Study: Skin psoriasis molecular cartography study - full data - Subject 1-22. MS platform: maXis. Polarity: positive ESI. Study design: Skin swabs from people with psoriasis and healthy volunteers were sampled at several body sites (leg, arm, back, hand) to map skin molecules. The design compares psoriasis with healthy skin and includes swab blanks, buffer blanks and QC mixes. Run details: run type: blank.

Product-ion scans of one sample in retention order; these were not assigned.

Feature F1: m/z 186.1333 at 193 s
114.9717	66
140.9962	87
145.1029	100
163.1127	999
164.1219	119
165.1114	114
167.1023	53
177.0155	125
181.1280	210
186.1295	408

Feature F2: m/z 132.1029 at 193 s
86.0975	81
89.7824	46
132.1031	999

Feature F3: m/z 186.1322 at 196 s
84.9485	62
107.0500	128
127.9979	99
145.1035	90
163.1130	999
164.1087	194
169.1238	92
169.9689	95
181.1032	57
181.1296	376
182.1250	62
182.9489	52
186.1320	805

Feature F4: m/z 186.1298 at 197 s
127.0917	182
163.0958	168
163.1158	999
164.1194	200
181.1287	594
181.9490	204
186.1306	620

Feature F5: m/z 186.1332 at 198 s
97.0422	141
97.9646	65
107.0481	153
126.8888	84
127.1640	62
143.9943	199
145.1033	151
158.0882	163
163.1151	985
164.1182	204
181.1258	544
181.9521	156
186.1343	999

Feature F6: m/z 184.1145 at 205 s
101.0588	160
125.0370	143
131.9747	126
141.0713	126
143.0883	151
145.1140	131
159.9697	191
161.0987	462
162.1025	137
163.1100	265
179.1066	260
181.0178	137
181.1220	188
184.1171	999

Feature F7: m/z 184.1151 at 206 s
81.0671	67
113.9637	62
127.0923	21
127.9601	62
131.9749	67
143.0893	244
159.9686	174
160.9783	76
161.1017	306
162.1033	113
163.1075	178
177.9750	45
179.1078	225
180.1035	33
184.1145	999

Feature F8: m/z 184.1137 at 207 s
75.0306	109
77.0043	77
95.0184	188
99.0653	127
137.0559	119
142.9527	109
143.0833	92
159.9659	82
161.1005	554
162.1031	161
163.1118	98
165.0982	130
175.1285	35
179.1084	153
184.1176	999

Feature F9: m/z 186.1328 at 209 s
78.9818	123
79.0201	112
126.0153	37
127.0941	30
145.0007	88
146.1034	66
162.0019	102
162.1068	94
163.1148	999
163.8283	21
177.0105	102
181.1203	142
181.1366	113
186.1319	500

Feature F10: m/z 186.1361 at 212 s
93.0362	128
95.0194	42
121.0656	98
125.0627	48
126.0777	88
127.0902	48
144.9996	63
162.0086	69
163.1148	999
164.1249	83
167.1144	76
181.1001	60
181.1239	243

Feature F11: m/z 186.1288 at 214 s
95.0872	90
103.0920	93
107.0529	92
116.0682	97
121.0649	106
127.0394	117
127.0936	251
141.0936	102
145.0997	83
160.0078	99
161.9713	192
163.1133	521
163.9401	102
164.0338	90
164.1113	90
181.1254	532
182.1299	162
186.1295	999

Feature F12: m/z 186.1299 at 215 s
99.0615	65
113.0279	88
127.0914	67
128.0863	26
145.0996	199
161.2071	22
163.1121	999
164.1176	212
166.1265	73
170.0558	70
181.1247	428
181.9483	47
182.1414	83

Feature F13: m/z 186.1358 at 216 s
97.0488	175
127.1025	284
145.1057	251
163.1139	999
164.1180	90
167.1095	155
169.1301	141
180.1142	78
181.1283	544
181.1618	25
181.9519	159
182.1284	213

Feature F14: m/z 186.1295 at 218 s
127.0870	86
135.0011	76
144.9882	89
145.0983	91
145.9292	72
146.9593	79
163.0094	155
163.1150	999
164.1181	203
177.0712	51
181.1236	335
183.1129	60
186.1300	707

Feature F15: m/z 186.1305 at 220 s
79.0241	65
89.0434	93
121.0681	78
125.0354	73
127.0918	59
128.0908	55
130.0518	69
143.9853	67
145.1024	111
160.9740	45
161.1060	64
163.1155	999
164.1117	113
168.0950	94
181.1253	350
182.1375	88
186.1327	990

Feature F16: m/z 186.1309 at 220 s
98.9875	71
125.0328	59
127.0376	71
127.0966	61
134.9606	61
145.0480	81
145.1033	128
153.0925	45
162.0035	33
163.1148	999
164.1118	94
181.1249	399
186.1303	544

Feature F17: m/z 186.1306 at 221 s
75.0280	52
111.0846	55
119.9788	71
124.0900	56
126.1357	44
127.0894	54
145.1066	90
161.0955	44
163.1145	999
164.1221	133
181.1260	471
181.9559	62
186.1335	421

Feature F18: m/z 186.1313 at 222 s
75.0260	55
79.0199	71
99.0661	69
163.1133	999
164.1134	63
165.0103	79
165.1109	60
167.1057	42
181.1229	485
181.9474	47
182.1263	47
186.1299	734

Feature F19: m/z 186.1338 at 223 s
89.0378	124
93.0394	112
107.0511	87
121.0668	104
127.0920	71
138.9906	73
145.1062	303
152.9933	99
163.1138	999
164.1126	365
165.0077	26
169.0000	120
181.1207	481
181.9483	79
182.1313	65

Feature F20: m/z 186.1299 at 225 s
101.9635	59
107.0533	61
127.0945	83
128.1003	58
145.1023	231
163.1158	999
163.9348	29
164.1159	39
164.1397	93
165.1204	91
180.9625	43
181.0056	99
181.1250	323
186.1313	554

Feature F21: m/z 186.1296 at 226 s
75.0246	39
99.0620	52
145.1037	102
146.1061	61
150.9964	40
163.1146	999
164.1189	100
164.8016	24
165.1183	32
168.0616	52
169.9751	51
180.0181	71
181.1222	247
182.1264	92
186.1300	582

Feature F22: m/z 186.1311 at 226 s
93.0375	120
121.0710	58
127.0938	164
145.1051	169
146.1105	28
155.9734	64
159.0873	41
161.0983	28
161.9998	28
163.1150	999
163.9166	20
164.1132	125
181.0867	120
181.1240	310
186.1303	966

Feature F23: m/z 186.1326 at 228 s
75.0278	21
95.0149	32
97.9895	24
100.0659	34
127.0947	26
143.0876	20
145.1004	21
163.1148	999
164.1158	85
167.1426	29
177.0046	39
181.1274	266
182.1293	27
186.1327	477

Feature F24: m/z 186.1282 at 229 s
75.0270	73
89.0405	62
98.0684	64
99.0596	106
122.0694	50
127.0927	189
136.0899	44
145.1079	82
145.9273	79
146.0996	79
146.9638	84
161.0975	79
163.1159	984
164.1166	224
181.1249	358
182.1289	113
182.9458	57
186.1307	999

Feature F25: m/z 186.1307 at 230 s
93.0372	41
94.0841	24
99.0630	55
107.0484	47
115.0612	78
117.0714	66
127.0959	43
145.1028	35
161.0956	52
162.0081	60
163.1137	999
164.1156	179
181.1255	565
182.0760	36
182.1250	178
186.1306	868

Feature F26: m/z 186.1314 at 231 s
75.0284	60
109.0604	35
126.0304	48
145.1022	46
146.1105	79
146.9606	48
163.1143	999
163.1479	56
163.9647	46
164.1146	131
167.0224	41
177.0240	55
178.0120	45
181.1242	323
182.1281	47
186.1304	709

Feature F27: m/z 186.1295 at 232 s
114.9684	63
127.0943	188
131.0282	106
145.1052	306
163.1151	999
163.7936	21
164.1136	199
165.1157	66
181.1269	324
186.1282	601

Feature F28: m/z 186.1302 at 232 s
99.0629	42
107.0501	77
109.0620	30
112.1129	36
115.0555	43
123.1154	43
123.9479	36
125.0554	31
127.0966	89
145.1042	102
163.1151	952
164.1208	30
165.1136	30
181.1253	394
186.1302	999

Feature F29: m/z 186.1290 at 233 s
79.0190	35
93.0340	60
103.0573	35
127.0932	121
132.9873	27
145.1027	228
146.1022	48
163.1140	805
164.1116	68
165.1194	97
167.1176	71
170.9664	37
181.1252	636
182.1886	18
186.1323	999

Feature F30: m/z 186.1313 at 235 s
79.0191	67
93.0375	39
99.0704	35
117.9529	30
127.0923	95
127.1115	39
128.0957	36
145.1050	221
145.1562	33
162.0066	59
163.1142	999
164.1206	108
169.1220	37
181.0099	50
181.1236	305
182.1393	39
183.1245	27
186.1323	570

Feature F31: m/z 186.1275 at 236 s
89.0405	37
93.0361	58
97.0633	54
127.0914	100
128.9589	57
140.1062	38
143.9922	48
145.1038	281
161.0983	49
163.0017	46
163.1133	999
164.1158	74
171.9665	41
175.0255	49
181.1268	165
181.9466	53
182.1297	93
186.1311	751

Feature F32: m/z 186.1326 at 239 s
93.0371	47
105.9332	33
121.0686	99
127.0974	127
145.1060	102
146.1131	86
163.1144	999
164.1175	145
181.1262	264
182.1354	53
183.1169	37
186.1305	904

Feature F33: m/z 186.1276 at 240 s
79.0246	38
93.0407	33
95.0144	48
97.0467	37
109.0992	42
115.0559	40
126.0289	37
127.0943	173
129.0543	45
141.0535	36
145.1027	147
146.0677	46
146.1066	28
163.1145	952
164.1150	144
181.1236	437
182.1313	45
186.1312	999

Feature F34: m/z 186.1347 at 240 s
97.0325	43
97.9870	40
113.0629	37
121.0619	34
127.0951	71
143.9140	28
145.1055	189
163.1138	999
164.1170	73
165.1221	32
168.9117	30
170.0766	25
180.0156	33
181.1253	369
182.1260	82
186.1314	527

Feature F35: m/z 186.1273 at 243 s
99.0599	47
101.0415	28
126.9803	28
127.0937	84
145.1032	76
162.8381	23
163.1154	999
164.1125	138
181.1256	240
182.1254	88
186.1307	873

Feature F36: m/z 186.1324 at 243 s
75.0278	89
95.0134	38
107.0537	67
107.0849	78
109.0614	65
113.0934	45
121.0663	108
122.0761	46
127.0950	227
145.1057	332
151.0785	41
161.1035	51
163.1144	889
164.1154	153
167.1068	48
181.1247	463
182.1243	67
186.1299	999

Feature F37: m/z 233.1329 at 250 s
98.9833	87
105.0708	77
115.0537	80
153.0603	104
155.0801	65
191.0830	114
198.1922	38
205.1081	96
213.0025	55
217.1035	126
218.1085	146
233.1354	999

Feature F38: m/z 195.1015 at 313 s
95.0396	55
121.0371	45
167.0691	999
168.0703	78
195.1032	852

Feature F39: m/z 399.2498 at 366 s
98.9837	300
102.0976	310
125.0037	366
181.0093	160
199.0797	812
211.0885	234
272.8208	160
280.8647	225
283.2743	225
284.2614	164
296.2849	441
299.1578	999
299.1880	404
300.1701	385
310.8896	324
338.8603	404
381.2389	150
383.2753	169

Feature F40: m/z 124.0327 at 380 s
88.3626	83
124.0356	999

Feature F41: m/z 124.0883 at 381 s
124.0346	370
124.0844	999
124.1104	63
124.2873	19

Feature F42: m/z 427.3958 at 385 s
324.3252	999
325.3280	214

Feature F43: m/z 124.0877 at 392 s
124.0376	280
124.0862	999
124.4414	18

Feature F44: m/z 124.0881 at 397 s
123.0916	43
124.0331	123
124.0861	999

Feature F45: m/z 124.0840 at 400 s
97.0329	24
124.0869	999

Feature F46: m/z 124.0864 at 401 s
123.0575	55
123.0884	51
124.0357	260
124.0879	999

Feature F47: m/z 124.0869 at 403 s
123.0939	68
124.0359	103
124.0868	999

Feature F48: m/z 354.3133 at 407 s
77.0062	81
79.0241	77
99.0604	139
117.0708	44
137.0832	60
159.1182	74
279.1467	43
284.1252	37
313.2866	241
331.3004	999
332.3127	144
333.2934	75
334.1476	38
340.9153	45
349.3222	102
350.3145	57
352.1358	54
354.3181	881

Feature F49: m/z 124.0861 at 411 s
123.0582	66
123.0884	57
124.0380	364
124.0882	999

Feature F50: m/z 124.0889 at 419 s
123.0895	54
124.0416	172
124.0868	999

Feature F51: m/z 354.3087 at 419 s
79.0221	58
80.9461	39
96.9893	50
99.0614	42
129.0777	32
132.0874	43
139.1396	43
156.9849	42
285.9465	33
312.2774	38
313.1861	37
313.2899	188
314.2937	62
315.2909	54
331.3031	999
332.3077	178
333.2966	50
349.3096	102

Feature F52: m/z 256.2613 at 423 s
102.0937	67
122.0984	118
143.1030	89
160.1448	27
186.1811	73
212.9912	84
249.0705	95
254.7366	67
256.2605	999

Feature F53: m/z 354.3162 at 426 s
95.0156	112
99.0590	38
117.0722	93
119.0688	39
131.0881	96
132.0921	42
149.0893	42
161.0977	39
181.1960	42
217.1602	57
293.2481	40
295.0492	47
313.2913	188
331.3037	906
332.3047	329
333.2946	45
338.3459	69
354.3176	999

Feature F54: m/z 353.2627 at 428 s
85.0462	50
99.0612	97
117.0733	62
147.0876	61
181.1906	44
239.1266	44
245.2321	49
269.2261	58
289.2477	51
295.2766	51
313.2936	255
314.2910	67
331.2132	41
331.3022	999
332.3056	206
349.3248	90
350.3111	100
353.2673	819

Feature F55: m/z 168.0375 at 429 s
82.0240	607
125.0814	999
152.0122	686

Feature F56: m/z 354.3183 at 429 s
112.0608	60
113.0790	138
113.1293	85
117.0683	67
131.0869	99
132.0917	60
145.1022	81
147.0851	57
229.1839	60
310.1768	63
313.2947	430
314.3004	60
315.2905	54
330.3220	74
331.3037	999
332.3040	164
339.2920	57
354.3181	822

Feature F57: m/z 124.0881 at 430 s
124.0370	245
124.0878	999

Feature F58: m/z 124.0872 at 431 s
123.0944	59
124.0380	161
124.0854	999

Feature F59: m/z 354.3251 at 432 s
79.0251	43
85.0446	44
85.1033	58
97.1027	51
114.0831	38
117.0769	38
127.0959	53
132.0977	43
141.1655	72
148.0772	42
195.0979	42
233.1931	41
235.1122	57
313.2860	126
329.3059	44
331.3033	999
332.3028	311
349.3180	77

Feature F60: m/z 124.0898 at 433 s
123.0911	127
124.0384	198
124.0865	999

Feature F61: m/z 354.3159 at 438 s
75.0267	49
77.0039	43
97.0999	65
99.0626	47
117.0756	95
125.0818	53
234.0257	51
258.2313	45
283.2497	38
293.2638	36
313.2909	156
314.2836	36
315.2979	37
331.3023	936
332.3036	136
333.3087	61
349.3184	37
354.3179	999

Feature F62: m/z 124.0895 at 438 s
97.9585	59
115.9638	41
124.0859	999

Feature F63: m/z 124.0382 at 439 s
123.0942	37
124.0353	207
124.0873	999

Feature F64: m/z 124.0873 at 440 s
97.0723	37
124.0864	999

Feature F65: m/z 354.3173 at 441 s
99.0629	148
111.0674	43
117.0742	46
131.0888	114
145.0697	50
145.1062	55
157.1019	40
168.0446	64
184.1586	47
198.1585	40
205.1629	43
253.1062	49
313.2912	331
331.3052	999
332.3031	231
333.3021	77
349.3093	94
354.3202	809

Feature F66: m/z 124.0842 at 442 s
107.0609	37
124.0864	999

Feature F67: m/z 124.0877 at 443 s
123.0922	47
124.0367	189
124.0868	999
124.1645	17

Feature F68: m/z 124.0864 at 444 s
123.0447	29
123.0902	117
124.0397	136
124.0879	999

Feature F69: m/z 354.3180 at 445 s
75.0264	51
91.0358	36
95.0131	35
117.0701	40
131.0875	59
139.1444	35
142.0814	36
205.1682	40
230.1492	42
259.0717	38
313.2925	258
314.2914	104
331.3012	968
332.3055	210
333.3072	60
335.3103	44
349.3021	107
354.3188	999

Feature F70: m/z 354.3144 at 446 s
95.0177	95
97.1025	47
99.0637	42
111.0635	45
117.0771	66
123.1179	44
125.1355	40
131.0882	59
145.1068	47
179.1417	40
199.0513	45
313.2867	116
314.3004	50
331.3012	910
332.3066	197
333.3073	67
349.3132	110
354.3188	999

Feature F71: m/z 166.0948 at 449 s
124.0838	45
125.0746	68
151.0065	38
166.0969	999

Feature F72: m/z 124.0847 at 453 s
123.0932	76
123.9638	21
124.0363	216
124.0863	999

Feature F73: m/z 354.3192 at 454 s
77.0021	40
79.0207	32
97.0463	37
99.0614	74
118.0756	38
152.0072	40
191.0134	37
230.1426	34
233.1887	38
253.2781	39
313.2905	419
314.2970	42
331.3023	999
332.3037	298
333.3022	47
349.3113	58
350.3240	35
354.3184	874

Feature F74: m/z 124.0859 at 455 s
123.0832	24
123.0982	40
124.0372	199
124.0870	999
